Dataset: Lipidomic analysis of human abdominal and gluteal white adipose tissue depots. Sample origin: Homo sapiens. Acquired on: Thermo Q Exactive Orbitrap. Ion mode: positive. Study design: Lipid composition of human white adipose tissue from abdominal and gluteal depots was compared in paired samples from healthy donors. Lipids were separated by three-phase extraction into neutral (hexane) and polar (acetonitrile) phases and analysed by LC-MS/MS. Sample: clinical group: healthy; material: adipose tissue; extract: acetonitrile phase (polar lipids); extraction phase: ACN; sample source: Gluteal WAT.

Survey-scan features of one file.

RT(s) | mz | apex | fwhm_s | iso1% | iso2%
1364 | 712.610 | 6.0e4 | 85 | - | -
1364 | 606.788 | 4.9e4 | 22 | - | -
1367 | 593.443 | 5.0e4 | 32 | - | -
1370 | 925.763 | 1.5e5 | 16 | - | -
1370 | 593.600 | 6.2e4 | 27 | - | -
1372 | 446.349 | 8.1e4 | 689 | - | -
1372 | 837.738 | 6.0e4 | 51 | - | -
1372 | 415.107 | 5.5e4 | 38 | - | -
1372 | 329.160 | 4.8e4 | 19 | - | -
1375 | 687.204 | 6.1e4 | 21 | - | -
1375 | 774.275 | 5.9e4 | 61 | - | -
1375 | 541.452 | 5.8e4 | 59 | - | -
1375 | 369.264 | 5.6e4 | 61 | - | -
1378 | 306.243 | 6.0e4 | 144 | - | -
1380 | 333.335 | 6.2e4 | 27 | - | -
1380 | 863.754 | 5.2e4 | 24 | - | -
1383 | 427.246 | 5.8e4 | 38 | - | -
1383 | 303.159 | 5.5e4 | 69 | - | -
1388 | 905.764 | 5.8e4 | 21 | - | -
1388 | 461.366 | 5.3e4 | 24 | - | -
1391 | 450.359 | 6.6e4 | 19 | - | -
1391 | 964.786 | 5.8e4 | 51 | - | -
1394 | 270.316 | 6.2e4 | 11 | - | -
1394 | 362.291 | 6.0e4 | 170 | - | -
1394 | 550.219 | 6.0e4 | 29 | - | -
1394 | 593.600 | 5.8e4 | 58 | - | -
1394 | 476.331 | 5.3e4 | 19 | - | -
1394 | 356.389 | 5.2e4 | 77 | - | -
1394 | 402.359 | 5.1e4 | 46 | - | -
1394 | 271.116 | 4.6e4 | 13 | - | -
1396 | 852.802 | 3.8e5 | 19 | 51 | 19
1396 | 619.353 | 6.0e4 | 91 | - | -
1396 | 724.610 | 5.8e4 | 21 | - | -
1396 | 558.437 | 4.9e4 | 40 | - | -
1396 | 436.872 | 4.8e4 | 21 | - | -
1399 | 857.759 | 2.9e5 | 16 | 48 | -
1399 | 888.767 | 6.3e4 | 83 | - | -
1399 | 461.328 | 6.2e4 | 35 | - | -
1399 | 598.507 | 4.7e4 | 40 | - | -
1402 | 341.269 | 5.1e4 | 37 | - | -
1404 | 486.380 | 5.0e4 | 77 | - | -
1404 | 489.877 | 5.0e4 | 19 | - | -
1407 | 286.908 | 5.6e4 | 16 | - | -
1407 | 457.276 | 5.3e4 | 56 | - | -
1407 | 381.226 | 5.1e4 | 35 | - | -
1407 | 291.872 | 5.0e4 | 35 | - | -
1412 | 352.985 | 4.7e4 | 27 | - | -
1415 | 271.154 | 4.9e4 | 48 | - | -
1418 | 356.289 | 7.2e4 | 306 | - | -
1418 | 336.239 | 4.4e4 | 16 | - | -
1420 | 341.094 | 5.1e4 | 24 | - | -
1423 | 615.580 | 5.7e4 | 51 | - | -
1425 | 932.866 | 7.2e4 | 13 | - | -
1425 | 937.822 | 6.8e4 | 11 | - | -
1425 | 908.791 | 6.5e4 | 24 | - | -
1425 | 685.495 | 6.2e4 | 16 | - | -
1425 | 606.788 | 5.7e4 | 40 | - | -
1425 | 369.429 | 5.6e4 | 48 | - | -
1425 | 385.211 | 5.3e4 | 16 | - | -
1425 | 774.275 | 5.3e4 | 56 | - | -
1428 | 619.353 | 5.9e4 | 53 | - | -
1428 | 464.375 | 5.7e4 | 53 | - | -
1428 | 299.148 | 4.6e4 | 24 | - | -
1433 | 454.867 | 5.1e4 | 13 | - | -
1436 | 296.231 | 7.8e4 | 402 | - | -
1439 | 504.322 | 5.3e4 | 37 | - | -
1441 | 906.854 | 1.8e5 | 16 | 62 | -
1441 | 911.806 | 1.3e5 | 13 | 78 | -
1441 | 335.257 | 6.3e4 | 90 | - | -
1441 | 272.223 | 5.8e4 | 42 | - | -
1441 | 643.836 | 5.6e4 | 45 | - | -
1441 | 351.253 | 5.3e4 | 27 | - | -
1441 | 588.553 | 4.9e4 | 27 | - | -
1444 | 328.257 | 6.3e4 | 325 | - | -
1447 | 267.232 | 7.0e4 | 93 | - | -
1447 | 833.243 | 5.1e4 | 21 | - | -
1447 | 518.371 | 5.0e4 | 16 | - | -
1447 | 638.310 | 4.6e4 | 29 | - | -
1449 | 460.925 | 8.3e4 | 544 | - | -
1449 | 291.872 | 5.5e4 | 13 | - | -
1449 | 532.386 | 5.4e4 | 27 | - | -
1449 | 504.391 | 5.4e4 | 64 | - | -
1449 | 761.222 | 5.1e4 | 37 | - | -
1449 | 275.201 | 5.1e4 | 48 | - | -
1449 | 342.264 | 5.0e4 | 106 | - | -
1452 | 633.808 | 5.6e4 | 32 | - | -
1452 | 724.610 | 5.4e4 | 16 | - | -
1452 | 391.342 | 4.6e4 | 24 | - | -
1457 | 880.833 | 1.0e5 | 27 | - | -
1457 | 371.885 | 6.6e4 | 229 | - | -
1457 | 837.738 | 5.7e4 | 122 | - | -
1457 | 369.264 | 5.5e4 | 42 | - | -
1457 | 252.204 | 5.4e4 | 64 | - | -
1457 | 311.127 | 5.0e4 | 29 | - | -
1460 | 885.790 | 7.0e4 | 11 | - | -
1463 | 372.137 | 4.6e4 | 27 | - | -
1465 | 582.864 | 5.5e4 | 21 | - | -
1465 | 402.359 | 5.1e4 | 27 | - | -
1465 | 566.572 | 4.7e4 | 48 | - | -
1468 | 641.468 | 6.9e4 | 139 | - | -
1468 | 341.269 | 6.0e4 | 37 | - | -
1471 | 255.196 | 8.0e4 | 729 | - | -
1471 | 415.107 | 5.4e4 | 66 | - | -
1473 | 282.280 | 5.9e4 | 77 | - | -
1473 | 615.580 | 5.1e4 | 19 | - | -
1473 | 291.872 | 4.9e4 | 37 | - | -
1476 | 341.094 | 5.0e4 | 29 | - | -
1476 | 270.316 | 4.6e4 | 24 | - | -
1479 | 685.495 | 5.4e4 | 40 | - | -
1481 | 585.477 | 5.5e4 | 19 | - | -
1481 | 659.516 | 5.4e4 | 82 | - | -
1481 | 672.779 | 4.7e4 | 19 | - | -
1484 | 528.913 | 6.2e4 | 72 | - | -
1484 | 710.630 | 5.3e4 | 29 | - | -
1487 | 363.172 | 5.3e4 | 35 | - | -
1489 | 457.276 | 4.7e4 | 27 | - | -
1492 | 688.523 | 6.0e4 | 154 | - | -
1495 | 500.396 | 5.7e4 | 35 | - | -
1495 | 853.730 | 5.6e4 | 42 | - | -
1497 | 363.931 | 1.0e5 | 670 | - | -
1497 | 777.814 | 9.4e4 | 672 | - | -
1497 | 567.894 | 8.3e4 | 437 | - | -
1497 | 575.849 | 7.1e4 | 232 | - | -
1497 | 408.919 | 5.4e4 | 48 | - | -
1497 | 627.541 | 4.9e4 | 90 | - | -
1500 | 838.840 | 1.4e5 | 584 | - | -
1500 | 432.919 | 6.6e4 | 178 | - | -
1500 | 558.437 | 5.3e4 | 19 | - | -
1502 | 593.600 | 5.8e4 | 48 | - | -
1502 | 358.151 | 5.4e4 | 85 | - | -
1505 | 896.798 | 9.3e4 | 256 | - | -
1505 | 406.954 | 6.0e4 | 122 | - | -
1505 | 640.589 | 4.6e4 | 29 | - | -
1508 | 770.852 | 2.3e5 | 565 | - | -
1508 | 427.246 | 6.6e4 | 216 | - | -
1508 | 362.291 | 6.0e4 | 32 | - | -
1508 | 974.815 | 5.3e4 | 53 | - | -
1508 | 556.944 | 5.3e4 | 75 | - | -
1510 | 828.811 | 1.5e5 | 482 | - | -
1513 | 964.786 | 7.0e4 | 112 | - | -
1513 | 489.877 | 6.4e4 | 123 | - | -
1513 | 635.881 | 6.1e4 | 245 | - | -
1513 | 674.776 | 6.0e4 | 29 | - | -
1513 | 724.610 | 5.6e4 | 35 | - | -
1513 | 288.956 | 5.1e4 | 19 | - | -
1513 | 894.811 | 4.8e4 | 21 | - | -
1516 | 906.828 | 8.2e4 | 144 | - | -
1516 | 908.792 | 6.2e4 | 56 | - | -
1516 | 481.285 | 5.7e4 | 64 | - | -
1516 | 500.396 | 5.3e4 | 16 | - | -
1518 | 306.243 | 5.8e4 | 69 | - | -
1521 | 565.820 | 6.3e4 | 163 | - | -
1521 | 712.610 | 5.5e4 | 130 | - | -
1521 | 829.727 | 5.2e4 | 27 | - | -
1524 | 702.865 | 3.8e5 | 603 | - | -
1524 | 499.906 | 1.2e5 | 584 | - | -
1524 | 680.584 | 5.8e4 | 19 | - | -
1524 | 270.316 | 5.3e4 | 40 | - | -
1524 | 299.148 | 5.2e4 | 37 | - | -
1524 | 305.173 | 4.8e4 | 43 | - | -
1526 | 787.843 | 9.5e4 | 654 | - | -
1526 | 474.941 | 8.7e4 | 557 | - | -
1526 | 845.802 | 7.2e4 | 189 | - | -
1526 | 672.527 | 6.2e4 | 45 | - | -
1526 | 342.264 | 6.1e4 | 78 | - | -
1526 | 542.929 | 5.9e4 | 91 | - | -
1526 | 341.269 | 5.9e4 | 72 | - | -
1526 | 855.830 | 5.5e4 | 72 | - | -
1526 | 464.913 | 5.2e4 | 19 | - | -
1526 | 261.222 | 4.4e4 | 19 | - | -
1529 | 762.821 | 7.8e4 | 419 | - | -
1529 | 294.241 | 6.2e4 | 293 | - | -
1529 | 615.580 | 6.0e4 | 88 | - | -
1529 | 457.275 | 5.4e4 | 29 | - | -
1529 | 774.275 | 5.2e4 | 27 | - | -
1529 | 369.264 | 5.1e4 | 35 | - | -
1529 | 285.170 | 4.6e4 | 21 | - | -
1532 | 365.278 | 8.0e4 | 245 | - | -
1532 | 585.530 | 7.4e4 | 306 | - | -
1532 | 311.127 | 5.8e4 | 80 | - | -
1532 | 352.985 | 5.8e4 | 53 | - | -
1532 | 853.730 | 5.7e4 | 27 | - | -
1532 | 392.937 | 5.1e4 | 19 | - | -
1534 | 303.159 | 6.3e4 | 125 | - | -
1534 | 327.217 | 5.4e4 | 37 | - | -
1540 | 504.391 | 5.9e4 | 13 | - | -
1540 | 282.280 | 5.7e4 | 29 | - | -
1542 | 329.160 | 5.3e4 | 35 | - | -
1542 | 685.494 | 4.9e4 | 48 | - | -
1548 | 558.437 | 6.0e4 | 51 | - | -
1548 | 260.950 | 5.6e4 | 43 | - | -
1553 | 659.515 | 6.2e4 | 109 | - | -
1553 | 408.918 | 5.3e4 | 45 | - | -
1559 | 369.264 | 5.4e4 | 21 | - | -
1559 | 829.728 | 4.8e4 | 24 | - | -
1559 | 810.752 | 4.4e4 | 11 | - | -
1564 | 561.111 | 5.5e4 | 29 | - | -
1567 | 450.897 | 6.0e4 | 64 | - | -
1567 | 406.954 | 5.6e4 | 38 | - | -
1567 | 336.239 | 5.5e4 | 32 | - | -
1569 | 684.613 | 6.7e4 | 83 | - | -
1569 | 270.316 | 5.7e4 | 29 | - | -
1569 | 601.472 | 5.0e4 | 83 | - | -
1569 | 329.361 | 5.0e4 | 27 | - | -
1575 | 724.610 | 5.6e4 | 67 | - | -
1575 | 643.837 | 5.5e4 | 120 | - | -
1577 | 544.424 | 6.4e4 | 200 | - | -
1577 | 426.219 | 6.1e4 | 213 | - | -
1577 | 633.807 | 4.9e4 | 29 | - | -
1580 | 305.173 | 5.0e4 | 29 | - | -
1583 | 271.116 | 6.0e4 | 131 | - | -
1583 | 504.391 | 6.0e4 | 37 | - | -
1585 | 362.291 | 6.6e4 | 91 | - | -
1585 | 886.769 | 5.5e4 | 48 | - | -
1585 | 329.361 | 5.2e4 | 45 | - | -
1588 | 597.441 | 5.8e4 | 19 | - | -
1591 | 888.767 | 7.4e4 | 189 | - | -
1591 | 373.296 | 6.9e4 | 303 | - | -
1591 | 416.375 | 5.0e4 | 53 | - | -
1593 | 894.811 | 7.0e4 | 88 | - | -
1593 | 837.737 | 5.9e4 | 67 | - | -
1593 | 905.763 | 5.8e4 | 51 | - | -
1593 | 352.985 | 5.0e4 | 27 | - | -
1593 | 797.743 | 4.7e4 | 13 | - | -
1596 | 820.780 | 6.0e4 | 101 | - | -
1596 | 353.231 | 5.4e4 | 66 | - | -
1596 | 680.584 | 5.4e4 | 53 | - | -
1596 | 341.269 | 5.3e4 | 24 | - | -
1599 | 319.225 | 7.0e4 | 359 | - | -
1599 | 566.572 | 5.8e4 | 56 | - | -
1599 | 481.285 | 5.4e4 | 32 | - | -
1601 | 299.148 | 5.4e4 | 35 | - | -
1601 | 627.540 | 5.1e4 | 32 | - | -
1607 | 907.781 | 7.4e4 | 184 | 87 | -
1607 | 306.243 | 5.9e4 | 98 | - | -
1609 | 701.256 | 7.0e4 | 349 | - | -
1609 | 875.790 | 5.4e4 | 21 | - | -
1609 | 518.371 | 4.9e4 | 13 | - | -
1612 | 774.274 | 6.9e4 | 85 | - | -
1612 | 303.158 | 6.5e4 | 64 | - | -
1612 | 642.533 | 6.1e4 | 99 | - | -
1612 | 761.222 | 5.5e4 | 58 | - | -
1612 | 261.222 | 5.2e4 | 37 | - | -
1612 | 486.380 | 4.9e4 | 32 | - | -
1615 | 464.375 | 6.9e4 | 242 | - | -
1615 | 480.370 | 5.8e4 | 64 | - | -
1615 | 460.293 | 5.4e4 | 48 | - | -
1617 | 341.269 | 5.9e4 | 53 | - | -
1620 | 687.203 | 8.5e4 | 314 | - | -
1620 | 879.821 | 8.0e4 | 162 | - | -
1620 | 523.473 | 6.4e4 | 107 | - | -
1620 | 504.391 | 5.5e4 | 19 | - | -
1620 | 342.264 | 5.4e4 | 13 | - | -
1620 | 904.764 | 5.0e4 | 11 | - | -
1622 | 325.293 | 1.7e5 | 13 | - | -
1622 | 388.343 | 1.2e5 | 788 | - | -
1622 | 593.599 | 7.5e4 | 168 | - | -
1625 | 267.232 | 6.3e4 | 128 | - | -
1625 | 409.373 | 5.4e4 | 29 | - | -
1628 | 358.151 | 5.3e4 | 11 | - | -
1630 | 403.234 | 2.1e5 | 996 | - | -
1630 | 648.464 | 1.0e5 | 665 | - | -
1630 | 459.303 | 8.9e4 | 801 | - | -
1630 | 475.416 | 7.2e4 | 85 | - | -
1630 | 303.290 | 7.1e4 | 40 | - | -
1630 | 829.727 | 6.6e4 | 130 | - | -
1630 | 627.237 | 6.4e4 | 114 | - | -
1630 | 553.794 | 5.8e4 | 32 | - | -
1633 | 419.316 | 6.0e5 | 670 | - | -
1633 | 372.320 | 2.2e5 | 753 | - | -
1633 | 314.278 | 1.1e5 | 1188 | - | -
1633 | 566.572 | 6.4e4 | 72 | - | -
1633 | 855.743 | 6.3e4 | 111 | - | -
1633 | 266.850 | 6.0e4 | 88 | - | -
1633 | 256.821 | 5.5e4 | 45 | - | -
1633 | 712.610 | 5.3e4 | 19 | - | -
1636 | 433.332 | 1.6e5 | 402 | - | -
1636 | 319.285 | 1.1e5 | 796 | - | -
1636 | 699.598 | 8.0e4 | 447 | - | -
1636 | 334.837 | 7.3e4 | 186 | - | -
1636 | 297.207 | 6.4e4 | 48 | - | -
1636 | 902.819 | 6.3e4 | 109 | - | -
1636 | 853.730 | 6.3e4 | 122 | - | -
1636 | 272.223 | 6.2e4 | 146 | - | -
1636 | 332.006 | 5.1e4 | 19 | - | -
1638 | 251.047 | 6.1e5 | 900 | - | -
1638 | 404.302 | 9.4e4 | 1224 | - | -
1638 | 565.820 | 9.4e4 | 311 | - | -
1638 | 279.181 | 9.1e4 | 1088 | - | -
1638 | 638.310 | 8.5e4 | 300 | - | -
1638 | 311.127 | 7.0e4 | 90 | - | -
1638 | 356.389 | 6.6e4 | 176 | - | -
1638 | 797.744 | 6.4e4 | 58 | - | -
1638 | 460.784 | 6.1e4 | 45 | - | -
1638 | 404.822 | 5.1e4 | 32 | - | -
1641 | 274.882 | 1.0e5 | 473 | - | -
1641 | 550.512 | 6.8e4 | 95 | - | -
1641 | 832.242 | 6.7e4 | 287 | - | -
1641 | 283.840 | 6.0e4 | 69 | - | -
1644 | 453.399 | 8.3e4 | 678 | - | -
1644 | 336.239 | 7.2e4 | 32 | - | -
1646 | 308.280 | 1.1e5 | 1183 | - | -
1646 | 291.872 | 8.3e4 | 261 | - | -
1646 | 329.361 | 5.5e4 | 11 | - | -
1649 | 427.847 | 1.6e5 | 636 | - | -
1649 | 263.082 | 9.0e4 | 375 | - | -
1649 | 450.359 | 8.9e4 | 202 | - | -
1649 | 351.253 | 5.5e4 | 58 | - | -
1652 | 286.959 | 2.9e5 | 391 | - | -
1652 | 284.962 | 2.9e5 | 399 | - | -
1652 | 637.307 | 1.8e5 | 743 | - | -
1652 | 267.172 | 1.6e5 | 1094 | - | -
1652 | 411.173 | 1.4e5 | 569 | - | -
1652 | 288.956 | 1.0e5 | 385 | - | -
1652 | 252.051 | 9.5e4 | 716 | - | -
1652 | 282.280 | 7.3e4 | 263 | - | -
1652 | 332.840 | 7.1e4 | 165 | - | -
1654 | 273.186 | 2.3e5 | 705 | - | -
1654 | 420.320 | 1.7e5 | 476 | - | -
1654 | 363.253 | 1.3e5 | 550 | - | -
1654 | 252.204 | 6.0e4 | 88 | - | -
1657 | 314.147 | 2.5e5 | 735 | - | -
1657 | 257.191 | 1.3e5 | 716 | - | -
1660 | 277.129 | 1.7e5 | 1061 | - | -
1660 | 376.270 | 1.2e5 | 628 | - | -
1660 | 696.579 | 6.7e4 | 61 | - | -
1660 | 684.613 | 6.4e4 | 98 | - | -
1660 | 281.843 | 6.2e4 | 72 | - | -
1660 | 303.158 | 6.2e4 | 27 | - | -
1660 | 426.219 | 5.6e4 | 13 | - | -
1660 | 905.763 | 5.3e4 | 50 | - | -
1660 | 500.396 | 4.6e4 | 50 | - | -
1662 | 425.366 | 1.2e5 | 895 | - | -
1662 | 326.233 | 7.3e4 | 42 | - | -
1662 | 361.857 | 6.1e4 | 127 | - | -
1662 | 464.895 | 5.2e4 | 21 | - | -
1665 | 280.163 | 2.5e5 | 735 | - | -
1665 | 301.901 | 1.0e5 | 1075 | - | -
1665 | 371.102 | 9.4e4 | 644 | - | -
1665 | 684.492 | 6.0e4 | 24 | - | -
1668 | 328.012 | 1.4e5 | 513 | - | -
1668 | 497.832 | 9.2e4 | 476 | - | -
1668 | 369.264 | 5.8e4 | 119 | - | -
1668 | 349.237 | 5.6e4 | 27 | - | -
1668 | 553.794 | 5.0e4 | 13 | - | -
1670 | 359.860 | 9.7e4 | 340 | - | -
1670 | 485.806 | 6.5e4 | 74 | - | -
1670 | 391.342 | 4.9e4 | 24 | - | -
1673 | 422.327 | 1.5e5 | 369 | - | -
1673 | 460.293 | 6.9e4 | 82 | - | -
1673 | 675.416 | 6.3e4 | 85 | - | -
1673 | 358.201 | 5.8e4 | 19 | - | -
1676 | 724.611 | 5.9e4 | 19 | - | -
1678 | 315.254 | 1.1e5 | 849 | - | -
1678 | 544.425 | 6.4e4 | 21 | - | -
1678 | 253.143 | 4.9e4 | 19 | - | -
1681 | 275.201 | 5.7e4 | 35 | - | -
1681 | 427.246 | 5.1e4 | 37 | - | -
1683 | 904.763 | 6.1e4 | 58 | - | -
1686 | 688.523 | 8.9e4 | 234 | - | -
1686 | 665.462 | 8.4e4 | 705 | - | -
1686 | 659.515 | 6.0e4 | 27 | - | -
1686 | 601.472 | 5.7e4 | 29 | - | -
1686 | 461.366 | 4.9e4 | 29 | - | -
1689 | 402.825 | 1.8e5 | 377 | - | -
1689 | 400.828 | 1.7e5 | 391 | - | -
1689 | 549.489 | 7.7e4 | 486 | - | -
1689 | 329.160 | 6.1e4 | 21 | - | -
1689 | 270.316 | 5.7e4 | 98 | - | -
1689 | 493.123 | 5.2e4 | 27 | - | -
1689 | 504.392 | 5.0e4 | 16 | - | -
1691 | 253.180 | 1.6e5 | 56 | - | -
1691 | 469.394 | 1.1e5 | 945 | - | -
1691 | 537.168 | 8.7e4 | 186 | - | -
1691 | 353.231 | 6.4e4 | 37 | - | -
1694 | 392.796 | 7.4e4 | 143 | - | -
1694 | 283.153 | 6.6e4 | 13 | - | -
1694 | 627.540 | 6.0e4 | 58 | - | -
1697 | 419.248 | 2.6e5 | 796 | - | -
1697 | 468.816 | 1.4e5 | 391 | - | -
1697 | 538.801 | 1.3e5 | 361 | - | -
1697 | 644.495 | 1.3e5 | 927 | - | -
1697 | 647.385 | 1.3e5 | 412 | - | -
1697 | 628.499 | 1.2e5 | 540 | - | -
1697 | 518.407 | 6.7e4 | 327 | - | -
1697 | 518.370 | 6.2e4 | 35 | - | -
1697 | 271.116 | 5.8e4 | 32 | - | -
1697 | 558.437 | 5.8e4 | 16 | - | -
1697 | 833.243 | 5.5e4 | 37 | - | -
1697 | 528.772 | 5.3e4 | 35 | - | -
1699 | 310.238 | 6.8e4 | 72 | - | -
1699 | 252.204 | 6.5e4 | 69 | - | -
1702 | 341.269 | 5.4e4 | 13 | - | -
1707 | 309.228 | 1.9e5 | 1608 | - | -
1707 | 531.409 | 6.1e4 | 82 | - | -
1707 | 894.811 | 5.6e4 | 45 | - | -
1710 | 396.368 | 2.1e5 | 855 | - | -
1710 | 585.530 | 7.0e4 | 61 | - | -
1710 | 876.737 | 6.5e4 | 24 | - | -
1710 | 627.237 | 6.1e4 | 24 | - | -
